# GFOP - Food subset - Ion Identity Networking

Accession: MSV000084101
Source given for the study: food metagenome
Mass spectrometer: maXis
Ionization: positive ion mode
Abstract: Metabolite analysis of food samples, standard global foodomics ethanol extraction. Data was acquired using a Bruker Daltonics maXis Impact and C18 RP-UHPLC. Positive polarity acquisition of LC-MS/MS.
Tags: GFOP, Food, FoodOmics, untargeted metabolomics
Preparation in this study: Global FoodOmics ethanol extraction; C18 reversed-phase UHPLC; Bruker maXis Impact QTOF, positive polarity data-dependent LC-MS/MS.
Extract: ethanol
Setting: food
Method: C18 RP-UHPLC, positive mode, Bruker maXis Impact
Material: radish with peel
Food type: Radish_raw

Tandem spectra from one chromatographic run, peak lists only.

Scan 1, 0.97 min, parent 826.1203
130.031   38; 146.060   22; 178.036   83; 188.071   434; 189.074   47; 205.097   342; 206.100   41; 340.087   33; 622.029   999; 623.033   162; 624.031   23

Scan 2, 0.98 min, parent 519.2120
144.081   20; 146.060   106; 159.092   32; 188.070   999; 189.073   142; 205.097   280; 206.097   42

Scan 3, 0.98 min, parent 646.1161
152.015   49; 185.041   121; 188.071   68; 200.017   32; 201.035   27; 205.098   42; 227.081   58; 337.105   75; 362.070   999; 363.074   166; 364.069   106; 644.007   52

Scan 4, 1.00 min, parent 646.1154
152.013   52; 185.039   183; 188.070   120; 200.014   29; 206.102   40; 227.081   69; 337.104   125; 362.070   999; 363.074   177; 364.070   110; 644.015   52

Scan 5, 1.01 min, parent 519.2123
144.078   46; 146.060   166; 188.070   999; 189.073   126; 205.097   281; 206.100   43

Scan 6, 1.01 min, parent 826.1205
178.036   45; 188.069   342; 189.075   40; 205.097   223; 206.103   39; 622.028   999; 623.032   170; 624.037   25

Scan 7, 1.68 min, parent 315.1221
105.033   337; 106.035   48; 149.058   999; 150.064   111

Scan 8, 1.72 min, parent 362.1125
103.054   201; 105.034   52; 131.050   999; 132.052   73; 163.075   284; 164.078   75; 219.016   63; 237.030   201; 240.032   48; 318.036   55

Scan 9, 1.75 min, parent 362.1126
98.977   46; 103.054   123; 105.035   42; 131.049   999; 132.052   47; 146.997   57; 163.075   181; 201.006   60; 202.063   42; 219.017   187; 237.030   248; 255.043   36

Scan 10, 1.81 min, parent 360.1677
103.055   153; 105.034   68; 116.983   32; 128.985   42; 131.048   999; 132.054   84; 134.996   38; 145.049   36; 146.997   36; 163.076   268; 201.012   72; 219.014   145; 222.022   54; 237.029   124

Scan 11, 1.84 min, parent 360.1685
85.030   53; 98.974   46; 103.054   206; 110.977   56; 131.049   999; 132.054   114; 146.999   48; 163.077   191; 219.019   121; 237.028   157; 255.042   70

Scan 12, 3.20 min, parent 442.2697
163.034   27; 233.093   28; 237.091   35; 271.061   78; 278.118   27; 335.178   75; 336.168   92; 337.166   28; 349.194   44; 353.184   126; 406.253   113; 407.233   159; 408.238   49; 424.186   27; 424.261   999; 425.261   307; 426.265   45; 442.268   362

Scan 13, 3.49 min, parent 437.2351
252.104   19; 351.170   19; 352.154   20; 369.178   16; 422.241   19; 423.227   20; 437.236   999

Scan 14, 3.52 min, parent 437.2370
139.039   61; 252.099   55; 351.171   129; 352.166   65; 369.183   86; 422.246   218; 423.235   177; 424.220   49; 437.236   999

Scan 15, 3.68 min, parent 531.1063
121.029   62; 135.044   58; 145.030   100; 163.039   999; 164.042   139; 201.009   57; 237.008   88; 271.059   347; 327.025   62; 345.030   219; 363.042   377; 364.038   96; 381.047   75; 405.053   65; 407.079   128; 471.060   88; 489.073   102; 490.078   57

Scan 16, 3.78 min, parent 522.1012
152.988   52; 163.037   61; 175.075   25; 189.092   75; 219.016   64; 219.103   856; 220.105   92; 237.028   63; 255.021   28; 255.038   36; 271.060   999; 272.064   200; 273.027   31; 315.030   26; 333.036   25; 351.043   23; 363.031   28; 363.059   37

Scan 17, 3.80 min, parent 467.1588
76.023   66; 130.049   82; 132.082   73; 144.014   58; 158.070   42; 160.076   999; 161.079   88; 162.022   167; 177.055   42; 179.049   365; 181.049   46; 233.059   160; 245.062   73; 271.059   215; 291.062   54; 308.089   214; 309.092   42; 310.085   40

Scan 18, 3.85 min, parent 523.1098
119.049   90; 121.028   94; 147.044   999; 148.049   158; 219.018   88; 237.028   181; 271.060   562; 272.061   97; 291.089   63; 327.018   58; 345.027   201; 346.032   52; 363.039   374; 364.041   82; 381.061   68; 387.038   45; 405.049   49; 489.073   84

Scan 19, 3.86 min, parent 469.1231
101.042   149; 103.057   93; 116.016   125; 130.051   116; 144.013   107; 145.028   96; 145.062   320; 153.065   235; 162.021   321; 177.052   86; 179.048   272; 187.036   259; 199.071   383; 221.004   131; 233.058   148; 271.060   999; 272.063   164; 273.035   78

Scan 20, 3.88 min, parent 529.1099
145.029   94; 146.033   37; 147.043   197; 170.996   33; 177.054   292; 185.040   37; 219.016   56; 237.029   66; 269.032   52; 271.060   999; 272.065   222; 273.068   35; 279.036   77; 287.051   35; 307.047   41; 311.055   54; 323.041   45

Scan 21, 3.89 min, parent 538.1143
121.030   60; 145.028   267; 149.062   36; 177.055   999; 178.058   114; 219.020   57; 237.028   53; 271.057   112; 327.018   73; 345.031   213; 346.032   42; 363.040   326; 364.040   83; 381.060   54; 387.037   78; 405.051   72; 414.089   70; 489.070   85

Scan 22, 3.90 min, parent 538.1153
121.027   86; 145.027   350; 149.057   51; 177.056   999; 178.057   60; 219.016   105; 237.029   83; 271.058   307; 287.051   134; 321.057   71; 327.024   56; 345.029   271; 346.033   78; 363.038   460; 364.039   74; 387.042   125; 405.050   60; 489.070   93

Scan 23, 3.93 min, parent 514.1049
116.987   23; 147.045   95; 152.986   32; 158.997   26; 170.996   34; 189.007   25; 201.008   30; 219.017   54; 237.029   116; 239.025   27; 257.028   37; 261.030   23; 271.060   999; 272.063   206; 273.061   32; 279.033   40; 383.065   31; 509.092   47

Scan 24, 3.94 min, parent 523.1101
119.050   85; 147.044   999; 148.050   99; 219.100   61; 237.031   48; 271.012   62; 271.060   816; 272.063   120; 342.988   77; 345.033   59; 361.003   46; 363.036   156; 381.070   50; 385.001   99; 396.998   74; 398.005   67; 399.075   56; 509.095   43

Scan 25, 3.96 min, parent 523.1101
119.048   84; 147.044   970; 148.046   87; 177.053   66; 219.021   51; 234.987   51; 237.026   95; 271.060   999; 272.064   204; 273.071   61; 291.084   49; 342.995   78; 345.026   69; 361.003   58; 363.034   119; 384.999   113; 396.999   195; 489.072   65

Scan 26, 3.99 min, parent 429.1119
117.031   39; 145.028   199; 146.030   32; 149.058   29; 177.055   273; 178.057   41; 271.061   999; 272.062   208

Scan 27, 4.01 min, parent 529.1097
98.976   31; 152.986   29; 170.997   23; 177.007   22; 177.054   107; 189.008   21; 201.007   42; 219.016   69; 237.029   75; 269.034   25; 271.060   999; 272.064   173; 279.037   28; 287.043   38

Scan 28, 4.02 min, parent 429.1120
117.035   30; 145.029   185; 146.036   24; 149.058   26; 177.055   300; 178.056   55; 270.997   24; 271.059   999; 272.063   155; 273.071   28

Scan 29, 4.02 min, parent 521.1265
147.044   390; 148.048   70; 177.055   153; 271.061   999; 272.063   162; 293.034   34; 363.043   55; 383.057   48; 396.998   65; 475.080   37; 489.072   34

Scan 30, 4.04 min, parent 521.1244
119.051   34; 147.044   226; 148.048   40; 177.055   116; 271.061   999; 272.060   164; 337.109   35; 363.033   51; 397.000   49

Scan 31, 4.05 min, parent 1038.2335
177.055   85; 270.051   123; 271.060   999; 272.063   135; 519.109   480; 520.115   141; 521.078   73; 539.105   153; 725.133   72; 771.218   172; 772.210   64; 809.170   68; 828.175   63; 971.217   77; 997.261   115; 1019.258   281; 1020.273   169; 1021.276   79

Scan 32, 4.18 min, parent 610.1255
147.043   48; 163.038   135; 177.052   211; 271.061   999; 272.063   165; 273.027   61; 351.044   57; 465.071   44

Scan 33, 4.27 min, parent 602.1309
117.035   31; 145.025   54; 147.045   106; 177.056   247; 239.025   25; 271.061   999; 272.061   199; 273.065   48; 287.041   42; 307.053   25; 311.052   25; 329.051   31; 351.047   26; 365.055   35; 395.068   38; 396.999   35; 478.104   29; 519.104   26

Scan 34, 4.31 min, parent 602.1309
145.029   49; 147.047   142; 177.056   237; 271.060   999; 272.065   153; 347.045   55; 383.079   49; 429.066   57; 478.103   83

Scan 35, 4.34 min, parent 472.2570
89.061   64; 133.082   89; 469.249   221; 469.753   130; 472.257   999

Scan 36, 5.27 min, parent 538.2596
76.040   73; 130.049   37; 177.032   150; 231.044   42; 233.190   999; 234.193   193; 306.072   47; 536.322   57

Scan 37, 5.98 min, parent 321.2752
127.073   35; 139.071   92; 209.090   32; 209.151   999; 210.156   119; 321.271   173

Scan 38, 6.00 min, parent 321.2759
127.070   69; 139.071   48; 209.151   999; 210.153   131; 321.277   151

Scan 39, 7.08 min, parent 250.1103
81.071   41; 94.077   40; 95.088   45; 105.071   52; 118.920   257; 133.065   148; 136.931   999; 154.942   838; 164.963   107; 172.952   688; 182.974   287; 190.962   570; 200.983   362; 210.968   96; 218.993   466; 228.980   68; 237.004   63; 246.986   71

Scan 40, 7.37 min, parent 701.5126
95.087   75; 123.118   50; 125.099   50; 183.043   131; 239.236   65; 263.238   57; 313.272   87; 573.482   67; 575.503   999; 576.509   407; 577.507   141; 601.528   52

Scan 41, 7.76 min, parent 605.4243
605.326   18; 605.426   999

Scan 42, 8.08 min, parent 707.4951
578.522   45; 606.565   24; 707.493   999

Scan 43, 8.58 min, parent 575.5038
93.071   57; 95.086   191; 107.086   52; 109.101   146; 123.117   139; 149.137   57; 175.151   57; 239.239   179; 263.234   131; 575.505   999

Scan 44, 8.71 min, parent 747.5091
81.069   69; 95.083   70; 123.116   62; 148.998   108; 195.004   59; 239.237   85; 263.234   106; 267.269   58; 313.274   108; 337.275   133; 575.504   999; 576.507   579; 577.509   105; 603.535   864; 604.538   327; 605.547   101; 621.477   70; 745.476   458

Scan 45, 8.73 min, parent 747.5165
95.087   55; 109.101   53; 148.998   94; 239.232   70; 263.238   144; 306.286   44; 313.274   113; 325.211   54; 337.277   95; 575.501   999; 576.508   485; 577.515   128; 603.536   824; 604.540   360; 605.538   105; 621.483   56; 623.509   57; 745.477   339

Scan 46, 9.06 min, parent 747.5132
109.101   63; 123.116   83; 148.998   180; 184.074   50; 239.236   100; 263.236   110; 313.274   83; 337.272   87; 467.251   56; 575.503   999; 576.506   382; 577.510   100; 603.536   905; 604.539   445; 605.538   65; 621.490   93; 623.502   49; 745.476   351

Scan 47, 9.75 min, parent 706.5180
81.072   29; 95.087   43; 109.101   44; 110.104   45; 157.121   27; 183.041   67; 239.231   37; 264.245   31; 265.250   29; 313.272   37; 314.276   39; 338.278   33; 365.137   44; 575.505   86; 576.508   249; 577.511   999; 578.518   200; 703.634   46

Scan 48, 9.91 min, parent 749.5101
148.998   999; 184.072   503; 467.258   166; 575.505   565; 576.506   172; 577.512   127; 599.506   188; 601.518   177; 602.521   134; 603.533   144; 604.539   105; 621.484   242; 623.504   472; 624.510   202; 625.522   121; 746.478   300; 747.494   403; 749.507   503

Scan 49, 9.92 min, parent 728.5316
109.102   58; 148.996   201; 183.042   93; 263.237   83; 337.275   125; 339.292   91; 576.509   62; 577.515   100; 598.485   58; 599.500   606; 600.505   259; 601.519   999; 602.522   356; 603.535   293; 604.537   101; 724.497   56; 725.500   350; 726.510   53

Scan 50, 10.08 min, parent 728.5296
95.087   70; 109.101   84; 148.997   251; 183.043   120; 263.237   111; 265.250   68; 337.273   109; 339.290   79; 577.511   96; 598.491   71; 599.501   626; 600.504   203; 601.519   999; 602.525   371; 603.531   298; 604.537   100; 725.501   230; 726.506   64

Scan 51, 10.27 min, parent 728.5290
95.086   75; 109.102   49; 148.997   234; 183.041   114; 184.074   145; 263.236   94; 265.255   76; 337.274   126; 339.287   103; 577.511   106; 599.501   447; 600.505   237; 601.520   999; 602.522   348; 603.532   231; 604.539   65; 725.502   177; 726.493   58

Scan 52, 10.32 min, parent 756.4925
183.042   52; 184.074   689; 185.076   39; 200.123   36; 263.240   60; 313.274   69; 335.259   54; 337.168   127; 337.269   39; 339.169   37; 424.218   66; 575.504   752; 576.505   167; 629.551   54; 630.560   33; 733.493   43; 733.997   42; 756.493   999

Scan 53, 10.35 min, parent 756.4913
148.999   47; 183.044   57; 184.074   999; 189.004   42; 225.043   59; 263.238   56; 313.279   73; 326.246   45; 335.257   81; 337.168   296; 338.170   54; 339.163   64; 424.220   118; 455.217   66; 575.504   927; 576.505   235; 629.550   107; 756.490   904

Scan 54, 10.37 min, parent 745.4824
148.997   778; 263.239   92; 301.212   78; 467.250   138; 469.272   76; 575.503   270; 576.509   160; 599.502   166; 600.506   95; 601.518   406; 602.523   184; 603.534   236; 604.536   93; 621.484   236; 622.484   106; 623.502   424; 624.511   80; 745.477   999

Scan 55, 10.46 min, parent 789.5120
183.040   43; 184.072   73; 375.255   57; 575.503   58; 576.511   55; 601.517   213; 602.523   130; 603.535   92; 604.532   39; 660.597   79; 666.645   35; 763.014   39; 785.514   318; 786.016   999; 786.517   616; 787.019   252; 787.524   73; 789.512   431

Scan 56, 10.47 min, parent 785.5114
87.043   32; 183.042   57; 184.074   356; 263.240   30; 337.165   41; 337.273   34; 575.502   164; 576.507   45; 597.486   35; 599.503   62; 600.509   45; 601.519   169; 602.520   68; 603.537   46; 659.600   92; 660.598   33; 762.508   34; 785.512   999

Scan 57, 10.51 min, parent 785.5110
123.118   33; 184.074   354; 239.239   48; 263.237   53; 337.166   54; 338.170   36; 575.504   225; 576.505   95; 591.377   34; 597.485   92; 599.498   134; 600.507   102; 601.521   298; 602.520   110; 603.530   70; 659.599   134; 660.600   92; 785.514   999

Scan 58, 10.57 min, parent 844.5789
99.080   26; 157.102   21; 157.122   18; 175.134   21; 244.166   18; 270.907   27; 447.287   19; 505.326   20; 512.197   36; 513.197   19; 524.213   27; 534.208   19; 575.507   59; 576.500   23; 601.517   23; 796.445   36; 842.646   19; 844.580   999

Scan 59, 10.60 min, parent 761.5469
95.087   23; 183.042   86; 184.073   173; 201.054   20; 239.237   30; 263.239   37; 313.276   46; 337.272   34; 339.164   44; 575.503   999; 576.506   366; 577.510   90; 758.564   27

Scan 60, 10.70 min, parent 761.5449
95.086   33; 183.040   55; 184.073   125; 239.238   41; 263.237   61; 313.270   35; 337.272   26; 339.161   41; 575.504   999; 576.508   393; 577.513   90; 633.451   48; 759.454   42

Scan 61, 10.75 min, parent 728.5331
123.117   43; 135.116   43; 148.998   127; 155.011   46; 183.043   100; 263.237   93; 265.251   67; 337.274   126; 339.288   82; 577.511   64; 599.500   296; 600.506   157; 601.519   999; 602.522   338; 603.529   152; 604.535   41; 725.503   155; 726.506   39

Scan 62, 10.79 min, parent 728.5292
95.087   48; 109.101   48; 135.116   46; 148.998   174; 183.043   98; 263.236   88; 265.252   57; 337.275   130; 339.288   72; 577.513   54; 599.501   344; 600.507   168; 601.520   999; 602.523   343; 603.529   169; 604.535   48; 725.499   141; 726.502   49

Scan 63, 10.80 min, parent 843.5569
87.045   21; 200.121   19; 229.142   20; 270.904   17; 417.245   36; 475.282   32; 524.222   19; 533.330   34; 575.504   45; 591.370   47; 649.415   29; 707.448   17; 708.450   15; 765.499   24; 821.051   17; 823.540   16; 841.563   21; 843.556   999

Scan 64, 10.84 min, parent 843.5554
200.121   29; 263.243   26; 280.260   36; 298.277   20; 417.250   39; 475.280   27; 534.336   20; 575.497   34; 591.379   35; 660.588   89; 661.604   60; 678.609   43; 679.609   37; 707.450   27; 765.497   38; 823.547   20; 841.585   21; 843.555   999

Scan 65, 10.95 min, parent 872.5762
87.046   26; 200.125   14; 206.140   12; 417.251   29; 475.294   36; 531.309   13; 533.260   13; 533.329   23; 591.371   13; 592.274   16; 593.269   33; 594.278   18; 649.420   20; 650.418   17; 707.460   30; 765.489   17; 870.594   17; 872.576   999

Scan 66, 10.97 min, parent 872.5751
87.045   36; 200.118   18; 287.187   16; 359.204   18; 417.243   33; 475.290   30; 533.329   35; 591.373   52; 592.259   21; 593.265   33; 649.412   20; 650.419   21; 707.456   26; 765.500   18; 849.576   26; 870.099   19; 870.597   28; 872.575   999

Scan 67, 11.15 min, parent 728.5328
95.087   50; 148.997   267; 183.043   123; 245.227   46; 263.238   118; 265.252   55; 337.272   111; 339.286   64; 577.511   51; 598.492   43; 599.498   339; 600.507   126; 601.519   999; 602.522   342; 603.533   210; 604.532   39; 725.499   252; 726.510   49

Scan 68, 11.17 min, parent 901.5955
87.044   34; 117.091   17; 157.123   26; 200.120   18; 229.139   19; 417.252   20; 475.288   33; 533.342   17; 591.365   22; 649.411   31; 650.419   17; 707.451   41; 765.497   19; 823.541   16; 879.097   19; 899.104   23; 899.619   22; 901.597   999

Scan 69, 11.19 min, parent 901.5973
87.046   18; 229.144   18; 341.191   17; 417.245   29; 475.290   27; 533.325   26; 591.377   29; 649.428   24; 650.411   17; 707.458   44; 765.483   23; 881.578   31; 899.615   18; 901.599   999

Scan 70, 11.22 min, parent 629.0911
628.088   159; 628.657   46; 628.761   999; 629.093   931; 629.429   669; 629.558   110

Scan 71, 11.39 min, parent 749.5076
148.998   999; 167.007   67; 467.256   97; 575.454   77; 575.506   425; 576.505   171; 599.499   80; 601.523   254; 602.520   122; 603.538   96; 621.484   172; 622.480   92; 623.499   470; 624.505   240; 625.515   131; 746.479   322; 747.491   281; 749.516   727

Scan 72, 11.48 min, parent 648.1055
337.107   199; 389.250   45; 648.105   999

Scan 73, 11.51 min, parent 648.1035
117.093   19; 337.106   182; 338.110   22; 467.311   24; 475.287   24; 591.368   22; 621.412   22; 632.087   27; 632.422   26; 648.105   999

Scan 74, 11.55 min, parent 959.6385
87.043   32; 200.120   32; 533.332   30; 591.375   28; 649.410   35; 707.460   31; 708.464   24; 823.535   32; 957.663   53; 959.637   999
